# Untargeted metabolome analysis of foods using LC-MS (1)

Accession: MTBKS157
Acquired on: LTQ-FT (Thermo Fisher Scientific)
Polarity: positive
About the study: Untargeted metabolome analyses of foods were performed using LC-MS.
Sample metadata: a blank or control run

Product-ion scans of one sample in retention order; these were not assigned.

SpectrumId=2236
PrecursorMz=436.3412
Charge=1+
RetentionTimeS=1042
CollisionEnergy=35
391.088 [100%]
338.917 [14%]
372.157 [6%]
211.035 [5%]
199.253 [4%]
393.026 [4%]

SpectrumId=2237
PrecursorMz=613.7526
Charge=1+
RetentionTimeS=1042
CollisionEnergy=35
491.709 [100%]
570.907 [60%]
595.990 [48%]
594.829 [47%]
578.130 [33%]
358.172 [32%]
583.450 [27%]

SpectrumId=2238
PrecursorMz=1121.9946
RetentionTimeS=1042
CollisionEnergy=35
990.060 [100%]
890.086 [42%]
878.060 [36%]
891.035 [17%]
991.165 [14%]
778.003 [10%]
879.112 [7%]
765.950 [6%]
666.165 [6%]
678.122 [5%]

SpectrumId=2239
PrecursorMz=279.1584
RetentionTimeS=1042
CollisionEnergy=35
204.810 [100%]
166.949 [33%]
149.173 [5%]
203.897 [4%]
219.198 [3%]
260.982 [3%]

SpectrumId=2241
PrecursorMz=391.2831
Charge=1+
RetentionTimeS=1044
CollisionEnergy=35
148.927 [100%]
280.184 [86%]
278.893 [62%]
261.316 [39%]
150.081 [36%]
166.932 [18%]
167.815 [9%]
261.945 [6%]
373.930 [5%]
254.070 [5%]

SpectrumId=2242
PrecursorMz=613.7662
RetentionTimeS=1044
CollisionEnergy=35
534.872 [100%]
595.909 [70%]
572.811 [9%]

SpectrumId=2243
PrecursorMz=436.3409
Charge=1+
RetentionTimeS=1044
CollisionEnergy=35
390.948 [100%]
149.041 [13%]
416.229 [9%]
394.451 [6%]

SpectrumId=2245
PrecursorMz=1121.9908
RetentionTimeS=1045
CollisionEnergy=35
990.093 [100%]
890.197 [46%]
878.208 [31%]
891.251 [22%]
666.045 [19%]
991.308 [15%]
778.337 [15%]
879.026 [12%]
1008.096 [8%]
899.134 [7%]

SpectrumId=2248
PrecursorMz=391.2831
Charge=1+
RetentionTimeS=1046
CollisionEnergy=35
148.968 [100%]
149.909 [46%]
280.059 [45%]
166.917 [25%]
168.043 [12%]
279.023 [10%]
260.035 [9%]
303.155 [6%]
316.119 [5%]
351.240 [5%]

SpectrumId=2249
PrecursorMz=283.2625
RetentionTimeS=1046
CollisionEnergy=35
265.313 [100%]
163.172 [18%]
94.941 [17%]
241.179 [17%]
148.811 [12%]
199.204 [10%]
226.996 [9%]
176.814 [9%]
139.087 [8%]
213.243 [8%]

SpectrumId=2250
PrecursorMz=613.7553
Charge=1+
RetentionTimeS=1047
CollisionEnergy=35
606.065 [100%]
555.561 [53%]
598.380 [30%]
596.576 [16%]

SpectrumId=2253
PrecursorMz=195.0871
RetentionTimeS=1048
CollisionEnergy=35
138.056 [100%]
176.836 [10%]
151.159 [3%]
163.040 [2%]

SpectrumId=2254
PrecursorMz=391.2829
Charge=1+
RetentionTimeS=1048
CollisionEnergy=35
279.848 [100%]
350.874 [40%]

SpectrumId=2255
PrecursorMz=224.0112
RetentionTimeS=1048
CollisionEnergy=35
183.009 [100%]
207.120 [43%]
208.096 [20%]
205.971 [12%]
200.881 [5%]
203.936 [4%]
176.103 [4%]
160.990 [3%]
196.119 [2%]
116.876 [2%]

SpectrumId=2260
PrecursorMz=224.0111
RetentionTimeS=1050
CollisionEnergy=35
183.039 [100%]
206.896 [79%]
81.950 [40%]

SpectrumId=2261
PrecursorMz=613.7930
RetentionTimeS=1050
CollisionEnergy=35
497.021 [100%]
596.299 [73%]

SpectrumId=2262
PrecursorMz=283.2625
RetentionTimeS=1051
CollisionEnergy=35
265.151 [100%]
247.303 [38%]
241.160 [18%]
227.208 [14%]
135.153 [11%]
122.989 [8%]
236.900 [7%]
94.952 [6%]
241.966 [6%]
109.053 [6%]

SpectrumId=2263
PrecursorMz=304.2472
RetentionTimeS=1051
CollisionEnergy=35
286.941 [100%]
286.154 [61%]
262.859 [55%]
263.977 [17%]
258.901 [15%]
284.024 [12%]
194.032 [11%]
277.118 [9%]
183.099 [7%]
284.917 [6%]

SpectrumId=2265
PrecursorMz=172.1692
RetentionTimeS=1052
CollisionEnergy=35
130.896 [100%]
153.987 [13%]
155.164 [11%]
87.946 [6%]

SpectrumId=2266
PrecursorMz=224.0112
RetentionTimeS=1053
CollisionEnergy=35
182.870 [100%]
207.146 [30%]
207.999 [13%]
205.254 [5%]
177.903 [4%]
179.030 [4%]
192.986 [3%]
200.996 [3%]
203.258 [2%]

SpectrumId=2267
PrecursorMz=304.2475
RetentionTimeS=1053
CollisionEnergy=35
286.215 [100%]
263.065 [97%]
287.086 [79%]
263.854 [48%]
280.929 [22%]
247.134 [16%]
259.081 [12%]
218.909 [8%]
274.133 [7%]
199.155 [5%]

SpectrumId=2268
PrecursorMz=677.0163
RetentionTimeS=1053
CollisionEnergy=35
633.572 [100%]
527.744 [31%]

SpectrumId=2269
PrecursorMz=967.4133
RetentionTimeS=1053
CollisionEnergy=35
917.280 [100%]
529.864 [40%]
928.014 [34%]
930.984 [17%]

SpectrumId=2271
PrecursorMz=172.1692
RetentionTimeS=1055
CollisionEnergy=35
130.924 [100%]
153.930 [35%]
155.065 [8%]
70.985 [4%]

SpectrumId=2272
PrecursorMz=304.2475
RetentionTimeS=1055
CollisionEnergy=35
286.825 [100%]
262.922 [53%]
258.923 [14%]
263.801 [9%]
198.767 [8%]
226.055 [6%]
268.261 [5%]
281.711 [4%]
280.762 [4%]
182.985 [4%]

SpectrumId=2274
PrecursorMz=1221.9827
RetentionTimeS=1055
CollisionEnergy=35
1090.165 [100%]
990.082 [44%]
878.113 [26%]
978.137 [25%]
890.053 [22%]
1091.106 [19%]
891.293 [8%]
991.062 [8%]
766.038 [8%]
778.929 [7%]

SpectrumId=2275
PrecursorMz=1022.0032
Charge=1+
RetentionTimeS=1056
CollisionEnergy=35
890.046 [100%]
790.050 [38%]
779.185 [19%]
778.098 [16%]
526.274 [15%]
870.070 [12%]
450.828 [9%]
658.247 [8%]
667.153 [6%]
665.858 [4%]

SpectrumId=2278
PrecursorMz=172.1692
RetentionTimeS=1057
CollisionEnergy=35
155.103 [100%]
148.978 [56%]
100.054 [47%]
153.941 [38%]
144.189 [22%]

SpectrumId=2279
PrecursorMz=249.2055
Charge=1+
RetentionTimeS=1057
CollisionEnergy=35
172.837 [100%]
230.962 [11%]
175.013 [7%]
202.940 [6%]
116.941 [4%]
220.961 [3%]
206.956 [3%]
100.863 [2%]

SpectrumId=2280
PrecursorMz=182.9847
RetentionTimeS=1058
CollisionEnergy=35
141.823 [100%]

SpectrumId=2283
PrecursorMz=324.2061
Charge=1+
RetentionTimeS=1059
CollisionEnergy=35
268.244 [100%]

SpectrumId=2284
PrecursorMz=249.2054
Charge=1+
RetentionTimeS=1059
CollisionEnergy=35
172.973 [100%]
231.059 [9%]
175.020 [8%]
100.874 [7%]
116.981 [5%]
203.121 [5%]
132.872 [4%]
220.995 [2%]

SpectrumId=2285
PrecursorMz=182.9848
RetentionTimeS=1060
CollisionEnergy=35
141.841 [100%]
159.857 [2%]

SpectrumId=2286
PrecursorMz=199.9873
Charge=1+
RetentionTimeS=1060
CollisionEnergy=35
158.893 [100%]
182.035 [4%]

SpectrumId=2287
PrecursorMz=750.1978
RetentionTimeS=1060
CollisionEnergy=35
414.339 [100%]
505.094 [87%]

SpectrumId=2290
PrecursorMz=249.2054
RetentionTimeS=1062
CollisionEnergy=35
172.874 [100%]
231.149 [11%]
116.958 [4%]
101.104 [3%]
203.260 [3%]
193.150 [3%]
175.040 [2%]

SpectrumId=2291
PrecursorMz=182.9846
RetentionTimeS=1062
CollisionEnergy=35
141.836 [100%]

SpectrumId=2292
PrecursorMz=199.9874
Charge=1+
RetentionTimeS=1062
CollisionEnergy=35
158.882 [100%]
181.991 [5%]
176.820 [2%]

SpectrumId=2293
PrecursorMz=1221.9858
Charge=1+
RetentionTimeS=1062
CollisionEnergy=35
1090.038 [100%]
990.073 [33%]
877.941 [25%]
766.106 [16%]
1091.065 [16%]
978.250 [15%]
890.040 [15%]
767.061 [13%]
979.043 [10%]
1108.269 [8%]

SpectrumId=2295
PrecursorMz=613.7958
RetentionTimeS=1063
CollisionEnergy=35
569.419 [100%]
573.257 [27%]
521.118 [21%]
502.065 [21%]

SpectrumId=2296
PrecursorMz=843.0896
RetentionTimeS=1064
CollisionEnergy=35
763.507 [100%]

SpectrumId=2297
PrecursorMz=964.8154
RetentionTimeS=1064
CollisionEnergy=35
616.405 [100%]
629.887 [33%]
766.523 [29%]
948.273 [14%]
769.880 [11%]

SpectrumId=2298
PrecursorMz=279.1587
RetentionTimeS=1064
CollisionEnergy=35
148.984 [100%]
167.073 [90%]
232.943 [40%]
261.132 [39%]
237.100 [26%]
221.070 [22%]
234.996 [10%]
238.921 [8%]
107.073 [7%]
203.189 [7%]

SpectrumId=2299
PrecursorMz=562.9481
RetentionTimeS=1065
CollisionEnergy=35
453.505 [100%]
498.161 [75%]
369.254 [25%]

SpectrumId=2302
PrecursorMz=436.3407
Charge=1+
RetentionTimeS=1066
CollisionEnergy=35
391.107 [100%]
394.914 [12%]
421.923 [3%]

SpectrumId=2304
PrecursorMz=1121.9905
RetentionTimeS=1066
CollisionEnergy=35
990.143 [100%]
890.193 [36%]
778.228 [35%]
778.986 [18%]
878.166 [17%]
1008.016 [13%]
767.165 [8%]
857.883 [7%]
890.999 [7%]
790.059 [6%]

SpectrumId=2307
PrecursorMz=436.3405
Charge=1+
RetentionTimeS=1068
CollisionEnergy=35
391.188 [100%]
390.408 [26%]
149.107 [10%]
381.322 [8%]
418.114 [8%]
278.851 [5%]

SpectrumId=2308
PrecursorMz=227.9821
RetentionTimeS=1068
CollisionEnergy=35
186.899 [100%]
210.128 [4%]

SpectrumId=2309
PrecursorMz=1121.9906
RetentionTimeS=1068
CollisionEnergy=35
990.095 [100%]
890.120 [40%]
878.088 [24%]
778.346 [11%]
991.012 [11%]
766.155 [6%]
1082.792 [5%]
879.252 [5%]
866.751 [3%]
857.948 [3%]

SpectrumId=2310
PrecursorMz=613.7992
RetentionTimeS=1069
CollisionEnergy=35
576.975 [100%]
358.329 [80%]
572.162 [33%]

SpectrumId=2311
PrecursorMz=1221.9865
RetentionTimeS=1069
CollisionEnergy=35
1090.152 [100%]
990.153 [69%]
1091.010 [32%]
978.116 [14%]
991.237 [14%]
879.003 [13%]
979.211 [13%]
878.277 [11%]
980.226 [9%]
891.369 [7%]

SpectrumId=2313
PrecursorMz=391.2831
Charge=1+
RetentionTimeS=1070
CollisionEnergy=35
149.009 [100%]
280.166 [48%]
166.929 [41%]
261.302 [22%]
149.984 [17%]
373.882 [7%]
334.286 [6%]
252.145 [3%]
221.057 [3%]
366.994 [3%]

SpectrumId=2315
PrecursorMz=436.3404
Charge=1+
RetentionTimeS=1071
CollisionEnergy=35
390.942 [100%]
418.204 [5%]
279.194 [3%]
399.023 [2%]
391.715 [2%]

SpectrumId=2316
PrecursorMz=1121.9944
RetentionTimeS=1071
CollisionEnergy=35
989.993 [100%]
890.019 [52%]
878.016 [25%]
778.240 [18%]
991.352 [10%]
878.680 [7%]
553.872 [6%]
891.166 [5%]
898.903 [5%]
746.060 [5%]

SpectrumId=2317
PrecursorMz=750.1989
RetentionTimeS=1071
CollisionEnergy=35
631.262 [100%]
729.299 [91%]
694.397 [47%]
695.062 [17%]
714.042 [9%]
726.851 [8%]

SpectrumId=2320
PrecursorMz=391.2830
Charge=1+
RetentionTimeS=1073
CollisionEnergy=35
149.975 [100%]
149.145 [99%]
261.114 [74%]
278.784 [62%]
279.854 [38%]
166.931 [35%]
167.913 [23%]
194.051 [20%]
348.770 [17%]
376.144 [15%]

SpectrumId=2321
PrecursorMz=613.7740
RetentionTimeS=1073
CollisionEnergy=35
578.283 [100%]
301.599 [85%]
571.825 [62%]

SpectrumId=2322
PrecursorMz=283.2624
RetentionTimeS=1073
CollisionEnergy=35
265.240 [100%]
247.286 [46%]
241.284 [10%]
149.067 [9%]
135.139 [6%]
199.017 [6%]
97.014 [5%]
225.128 [4%]
153.049 [4%]
255.241 [4%]

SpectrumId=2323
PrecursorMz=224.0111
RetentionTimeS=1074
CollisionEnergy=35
182.932 [100%]
207.175 [29%]
207.959 [15%]
83.086 [7%]
187.198 [7%]
180.186 [5%]
178.873 [2%]

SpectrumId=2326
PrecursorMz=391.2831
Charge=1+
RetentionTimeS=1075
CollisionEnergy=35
279.203 [100%]
148.955 [86%]
279.951 [42%]
167.125 [25%]
365.075 [21%]
382.988 [20%]
277.086 [17%]
288.967 [16%]
122.085 [14%]
347.043 [13%]

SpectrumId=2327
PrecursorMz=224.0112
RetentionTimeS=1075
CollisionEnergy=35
182.873 [100%]
207.157 [18%]
178.110 [10%]

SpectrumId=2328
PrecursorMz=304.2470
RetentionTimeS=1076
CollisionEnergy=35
286.944 [100%]
262.721 [48%]
286.117 [36%]
258.859 [35%]
263.790 [29%]
283.336 [17%]
280.986 [11%]
199.042 [10%]
202.790 [7%]
113.970 [4%]

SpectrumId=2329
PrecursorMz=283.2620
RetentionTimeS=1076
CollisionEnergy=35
265.262 [100%]
247.249 [15%]
267.167 [8%]
242.002 [8%]
134.966 [6%]
213.246 [6%]
254.777 [5%]
149.183 [5%]
151.194 [4%]
91.027 [4%]

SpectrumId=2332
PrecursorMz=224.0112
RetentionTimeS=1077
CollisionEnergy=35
182.966 [100%]
207.094 [42%]
208.078 [11%]
178.021 [10%]
201.047 [9%]
176.889 [4%]
209.922 [3%]
206.048 [2%]

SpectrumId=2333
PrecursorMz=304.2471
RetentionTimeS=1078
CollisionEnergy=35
286.895 [100%]
262.835 [59%]
286.176 [44%]
198.818 [10%]
263.761 [9%]
292.790 [8%]
258.917 [8%]
257.907 [7%]
244.972 [7%]
105.032 [4%]

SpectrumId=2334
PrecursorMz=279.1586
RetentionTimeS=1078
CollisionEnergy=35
204.931 [100%]
166.993 [26%]
148.822 [19%]
261.167 [12%]
235.122 [4%]
236.771 [4%]
221.171 [3%]
237.935 [3%]
238.906 [2%]
257.943 [2%]

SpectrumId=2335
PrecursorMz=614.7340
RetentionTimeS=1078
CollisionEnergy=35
555.192 [100%]
573.921 [80%]
596.072 [76%]
597.474 [75%]
568.848 [70%]
609.006 [66%]
591.478 [55%]
582.570 [43%]
373.303 [43%]
433.226 [41%]

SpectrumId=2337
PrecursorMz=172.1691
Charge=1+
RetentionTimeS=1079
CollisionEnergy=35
130.832 [100%]
154.039 [24%]
155.118 [10%]
112.851 [7%]
162.989 [6%]
148.847 [5%]
100.030 [3%]
125.994 [3%]
116.140 [3%]
140.138 [2%]

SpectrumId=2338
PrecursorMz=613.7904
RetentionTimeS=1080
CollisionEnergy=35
555.811 [100%]

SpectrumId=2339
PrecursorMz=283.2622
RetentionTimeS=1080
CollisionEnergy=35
265.185 [100%]
247.180 [31%]
241.158 [22%]
135.075 [11%]
133.062 [5%]
177.182 [5%]
237.057 [5%]
108.985 [5%]
168.877 [4%]
149.138 [3%]

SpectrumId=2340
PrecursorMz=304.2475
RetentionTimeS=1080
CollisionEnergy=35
263.796 [100%]
286.864 [98%]
259.185 [56%]
285.791 [30%]
183.107 [27%]
263.084 [22%]
209.110 [20%]

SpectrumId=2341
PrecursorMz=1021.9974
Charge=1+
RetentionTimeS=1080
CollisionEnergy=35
890.149 [100%]
869.848 [21%]
790.048 [17%]
690.280 [15%]
970.264 [9%]
678.223 [6%]
791.099 [6%]
759.174 [6%]
758.349 [6%]
438.857 [5%]

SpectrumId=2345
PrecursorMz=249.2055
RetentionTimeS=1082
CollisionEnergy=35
172.972 [100%]
231.048 [12%]
174.915 [9%]
221.139 [6%]
100.861 [6%]
203.203 [4%]
193.010 [4%]
123.117 [3%]
207.964 [2%]
161.122 [2%]

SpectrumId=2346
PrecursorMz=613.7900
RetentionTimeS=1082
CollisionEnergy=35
514.642 [100%]
377.233 [15%]

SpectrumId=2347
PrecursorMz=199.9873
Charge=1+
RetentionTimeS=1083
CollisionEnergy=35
158.953 [100%]

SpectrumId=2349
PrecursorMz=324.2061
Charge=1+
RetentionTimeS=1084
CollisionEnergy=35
268.154 [100%]
212.065 [3%]

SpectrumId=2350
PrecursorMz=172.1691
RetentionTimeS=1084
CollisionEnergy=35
130.864 [100%]
154.078 [70%]
154.842 [17%]
126.038 [12%]
148.995 [5%]

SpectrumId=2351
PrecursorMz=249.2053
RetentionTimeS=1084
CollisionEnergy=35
172.940 [100%]
114.990 [26%]
230.958 [15%]
174.946 [12%]
116.929 [11%]
202.981 [9%]
221.119 [4%]
191.074 [3%]

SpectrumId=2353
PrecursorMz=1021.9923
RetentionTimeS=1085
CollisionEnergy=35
890.109 [100%]
668.402 [65%]
790.242 [52%]
778.142 [23%]
310.074 [18%]
798.386 [17%]
759.018 [16%]
442.664 [15%]
870.626 [14%]
769.956 [14%]

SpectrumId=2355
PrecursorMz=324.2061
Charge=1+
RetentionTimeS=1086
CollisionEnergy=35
268.228 [100%]
212.171 [3%]

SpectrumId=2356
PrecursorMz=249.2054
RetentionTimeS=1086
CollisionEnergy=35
173.024 [100%]
114.872 [35%]
175.107 [18%]
171.059 [8%]
203.207 [6%]
191.102 [5%]
230.915 [5%]
187.041 [4%]
192.910 [3%]
100.863 [3%]

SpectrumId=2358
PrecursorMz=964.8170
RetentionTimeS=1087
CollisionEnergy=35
643.718 [100%]

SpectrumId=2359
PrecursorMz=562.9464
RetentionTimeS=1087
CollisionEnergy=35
307.957 [100%]
534.532 [30%]
408.053 [28%]

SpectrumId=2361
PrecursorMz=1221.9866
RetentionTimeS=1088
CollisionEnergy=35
1090.024 [100%]
990.121 [73%]
978.108 [50%]
890.172 [25%]
878.146 [21%]
1091.040 [21%]
991.158 [19%]
866.010 [14%]
979.083 [8%]
666.151 [7%]

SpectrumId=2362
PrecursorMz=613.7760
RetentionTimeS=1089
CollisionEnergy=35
580.206 [100%]
253.739 [65%]
568.005 [65%]
595.755 [54%]
560.646 [37%]

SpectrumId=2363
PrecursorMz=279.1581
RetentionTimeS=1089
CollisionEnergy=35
204.815 [100%]
166.846 [16%]
148.900 [11%]
238.081 [6%]
237.045 [5%]
130.999 [4%]
233.889 [3%]
260.882 [2%]

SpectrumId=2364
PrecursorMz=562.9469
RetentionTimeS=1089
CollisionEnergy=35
544.816 [100%]
341.091 [65%]
553.818 [62%]
514.048 [40%]
517.082 [22%]
374.019 [19%]
546.071 [17%]
372.944 [13%]

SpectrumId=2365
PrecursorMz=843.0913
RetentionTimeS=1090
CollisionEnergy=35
780.496 [100%]

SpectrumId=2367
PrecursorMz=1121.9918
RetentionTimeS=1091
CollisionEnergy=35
990.060 [100%]
889.941 [28%]
877.957 [23%]
778.188 [17%]
991.087 [12%]
890.588 [8%]
879.104 [5%]
765.972 [4%]
350.671 [4%]
534.424 [4%]

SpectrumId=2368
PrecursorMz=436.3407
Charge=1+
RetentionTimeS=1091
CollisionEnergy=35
391.200 [100%]
417.901 [6%]
420.085 [3%]
374.925 [3%]
404.986 [2%]

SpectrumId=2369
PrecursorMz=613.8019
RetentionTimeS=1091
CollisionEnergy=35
604.767 [100%]
506.029 [83%]
355.329 [43%]
578.668 [39%]
557.885 [37%]
567.994 [30%]
591.685 [24%]
475.057 [20%]
595.315 [18%]

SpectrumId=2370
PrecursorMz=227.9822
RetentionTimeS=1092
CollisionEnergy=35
186.948 [100%]
204.845 [5%]
150.360 [2%]

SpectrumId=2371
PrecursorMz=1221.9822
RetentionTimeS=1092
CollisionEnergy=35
1090.070 [100%]
990.092 [78%]
978.020 [44%]
878.317 [29%]
778.087 [24%]
1091.163 [20%]
879.269 [16%]
979.158 [14%]
889.980 [11%]
866.559 [9%]

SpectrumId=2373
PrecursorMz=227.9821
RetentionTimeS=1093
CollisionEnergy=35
186.937 [100%]
158.281 [5%]
204.503 [3%]
192.371 [3%]
185.259 [2%]

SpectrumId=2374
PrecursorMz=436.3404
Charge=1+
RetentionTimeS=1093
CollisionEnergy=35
391.243 [100%]
213.938 [14%]
419.336 [9%]
260.828 [6%]
362.323 [6%]
393.365 [4%]

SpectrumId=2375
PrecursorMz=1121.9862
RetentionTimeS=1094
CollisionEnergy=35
990.079 [100%]
878.275 [28%]
991.265 [24%]
890.155 [24%]
790.183 [22%]
879.157 [16%]
778.030 [13%]
891.149 [10%]
666.127 [6%]
827.897 [6%]

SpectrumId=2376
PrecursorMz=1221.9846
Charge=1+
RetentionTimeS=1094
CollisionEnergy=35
1090.169 [100%]
990.023 [69%]
890.280 [38%]
1091.169 [25%]
555.278 [22%]
1088.865 [20%]
978.182 [18%]
877.964 [16%]
958.118 [12%]
1070.273 [11%]

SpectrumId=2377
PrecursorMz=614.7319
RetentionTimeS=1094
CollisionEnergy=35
590.626 [100%]
531.020 [65%]
220.412 [64%]

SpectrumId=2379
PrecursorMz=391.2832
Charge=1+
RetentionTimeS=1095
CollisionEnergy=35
148.949 [100%]
279.072 [61%]
149.969 [39%]
279.713 [35%]
280.316 [26%]
260.896 [26%]
373.912 [21%]
167.003 [17%]
167.941 [17%]
361.167 [6%]

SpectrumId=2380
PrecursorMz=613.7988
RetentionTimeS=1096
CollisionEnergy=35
515.018 [100%]
542.244 [63%]

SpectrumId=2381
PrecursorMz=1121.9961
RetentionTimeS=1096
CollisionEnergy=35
990.093 [100%]
890.127 [45%]
878.169 [31%]
891.262 [23%]
778.010 [21%]
991.259 [20%]
879.114 [16%]
790.056 [12%]
666.138 [9%]
766.244 [8%]

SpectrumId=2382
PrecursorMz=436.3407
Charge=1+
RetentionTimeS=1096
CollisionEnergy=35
391.228 [100%]
418.094 [5%]
395.164 [4%]
334.939 [3%]
405.730 [3%]
278.956 [2%]
413.957 [2%]

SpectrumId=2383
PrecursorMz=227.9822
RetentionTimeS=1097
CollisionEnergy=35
186.818 [100%]
180.062 [3%]
182.208 [2%]
209.151 [2%]

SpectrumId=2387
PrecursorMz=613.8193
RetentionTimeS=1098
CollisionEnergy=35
288.255 [100%]
571.371 [72%]
567.183 [70%]
604.561 [61%]

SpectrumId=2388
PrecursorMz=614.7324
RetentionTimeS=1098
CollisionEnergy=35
605.310 [100%]
378.045 [34%]
526.982 [31%]
556.806 [25%]
522.783 [22%]
589.976 [15%]
550.989 [14%]

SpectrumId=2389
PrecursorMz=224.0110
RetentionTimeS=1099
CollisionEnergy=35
182.909 [100%]
207.041 [33%]
177.942 [11%]
200.912 [8%]
208.197 [5%]
132.128 [5%]
180.021 [3%]
205.994 [2%]

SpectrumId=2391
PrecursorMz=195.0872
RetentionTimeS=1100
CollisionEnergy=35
138.015 [100%]
177.111 [6%]
133.096 [5%]
88.939 [4%]
110.047 [3%]

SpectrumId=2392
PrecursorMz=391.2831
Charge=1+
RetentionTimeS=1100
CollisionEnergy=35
148.886 [100%]
167.025 [68%]
280.134 [67%]
150.006 [66%]
278.997 [55%]
261.870 [25%]
373.805 [22%]
167.911 [18%]
351.056 [14%]
303.015 [9%]

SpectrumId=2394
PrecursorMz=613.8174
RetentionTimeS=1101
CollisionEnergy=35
359.230 [100%]

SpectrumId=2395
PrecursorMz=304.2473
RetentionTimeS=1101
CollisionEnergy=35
262.870 [100%]
286.753 [60%]
281.853 [51%]
185.075 [43%]
258.862 [38%]
264.211 [37%]
162.132 [32%]
261.183 [8%]

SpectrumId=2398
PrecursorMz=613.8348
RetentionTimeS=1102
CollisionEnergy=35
604.540 [100%]
502.444 [67%]
574.008 [50%]
172.040 [47%]
605.276 [31%]

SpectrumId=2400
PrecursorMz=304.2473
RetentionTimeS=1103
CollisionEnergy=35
286.891 [100%]
262.863 [78%]
263.892 [19%]
280.887 [19%]
281.919 [12%]
258.925 [8%]
285.699 [7%]
198.993 [7%]
292.361 [4%]
257.887 [3%]

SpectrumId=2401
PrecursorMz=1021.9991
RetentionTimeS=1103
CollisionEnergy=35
890.054 [100%]
677.831 [24%]
891.152 [21%]
778.043 [17%]
790.267 [16%]
779.005 [9%]
478.174 [7%]
667.237 [5%]
791.142 [5%]
1000.015 [4%]

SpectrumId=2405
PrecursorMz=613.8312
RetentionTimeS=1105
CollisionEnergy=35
591.291 [100%]
568.919 [49%]
270.941 [25%]

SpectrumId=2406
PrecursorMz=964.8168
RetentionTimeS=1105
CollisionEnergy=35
907.602 [100%]
909.860 [29%]

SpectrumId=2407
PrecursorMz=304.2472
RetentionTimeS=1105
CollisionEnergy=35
286.998 [100%]
262.895 [91%]
286.329 [27%]
267.938 [15%]
263.937 [14%]
261.169 [12%]
258.854 [11%]
257.914 [8%]
229.813 [7%]
274.696 [6%]

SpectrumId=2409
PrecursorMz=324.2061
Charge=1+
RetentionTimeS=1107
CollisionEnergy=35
268.156 [100%]
212.171 [4%]

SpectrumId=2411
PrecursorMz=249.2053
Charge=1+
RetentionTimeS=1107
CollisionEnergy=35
172.887 [100%]
231.083 [14%]
174.889 [8%]
116.980 [5%]
100.970 [4%]
188.868 [3%]
191.089 [3%]
